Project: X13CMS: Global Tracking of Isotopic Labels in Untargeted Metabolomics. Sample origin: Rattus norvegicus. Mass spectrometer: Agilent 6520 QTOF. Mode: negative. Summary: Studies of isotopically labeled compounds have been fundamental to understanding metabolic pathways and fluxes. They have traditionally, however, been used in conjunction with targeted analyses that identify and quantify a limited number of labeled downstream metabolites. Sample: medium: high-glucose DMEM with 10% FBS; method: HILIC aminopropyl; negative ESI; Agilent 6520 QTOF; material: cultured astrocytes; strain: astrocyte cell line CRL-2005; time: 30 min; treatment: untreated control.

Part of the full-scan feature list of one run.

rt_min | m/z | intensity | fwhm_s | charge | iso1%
6.41 | 73.029 | 8.0e3 | 46 | - | -
6.44 | 545.176 | 1.0e4 | 33 | - | -
6.60 | 283.162 | 9.5e3 | 14 | - | -
6.75 | 73.029 | 9.3e3 | 8 | - | -
7.33 | 63.993 | 9.1e3 | 4 | - | -
7.69 | 256.234 | 9.3e3 | 11 | - | -
7.88 | 583.142 | 1.0e4 | 63 | - | -
8.21 | 457.215 | 1.1e4 | 22 | - | -
8.22 | 277.153 | 9.5e3 | 6 | - | -
8.33 | 332.131 | 1.1e4 | 41 | - | -
8.33 | 182.063 | 1.1e4 | 23 | - | -
8.38 | 73.029 | 8.2e3 | 27 | - | -
8.47 | 226.071 | 8.2e3 | 50 | - | -
8.49 | 132.091 | 9.9e3 | 36 | - | -
8.58 | 224.089 | 7.7e3 | 24 | - | -
8.61 | 233.091 | 8.9e3 | 50 | - | -
8.63 | 499.289 | 8.4e3 | 41 | - | -
8.64 | 491.170 | 4.8e3 | 30 | - | -
8.66 | 129.088 | 7.9e3 | 13 | - | -
8.68 | 460.185 | 1.0e4 | 33 | - | -
8.71 | 411.096 | 5.1e3 | 23 | - | -
8.74 | 401.114 | 7.7e3 | 33 | - | -
8.74 | 336.092 | 4.9e3 | 22 | - | -
8.74 | 449.134 | 4.5e3 | 28 | - | -
8.75 | 290.103 | 5.2e3 | 21 | - | -
8.79 | 230.137 | 5.6e3 | 33 | - | -
8.79 | 639.209 | 3.1e3 | 15 | - | -
8.80 | 515.155 | 7.2e3 | 26 | - | -
8.80 | 264.071 | 4.0e3 | 42 | - | -
8.83 | 256.115 | 4.2e3 | 18 | - | -
8.85 | 547.189 | 3.0e3 | 23 | - | -
8.88 | 517.173 | 3.3e3 | 13 | - | -
8.88 | 330.095 | 3.1e3 | 8 | - | -
8.89 | 510.154 | 5.6e3 | 32 | - | -
8.89 | 824.268 | 2.5e3 | 9 | - | -
8.91 | 519.186 | 7.4e3 | 33 | - | -
8.93 | 516.153 | 5.4e3 | 29 | - | -
8.94 | 495.173 | 9.4e3 | 27 | - | -
8.94 | 520.178 | 3.1e3 | 19 | - | -
8.96 | 493.191 | 3.0e3 | 19 | - | -
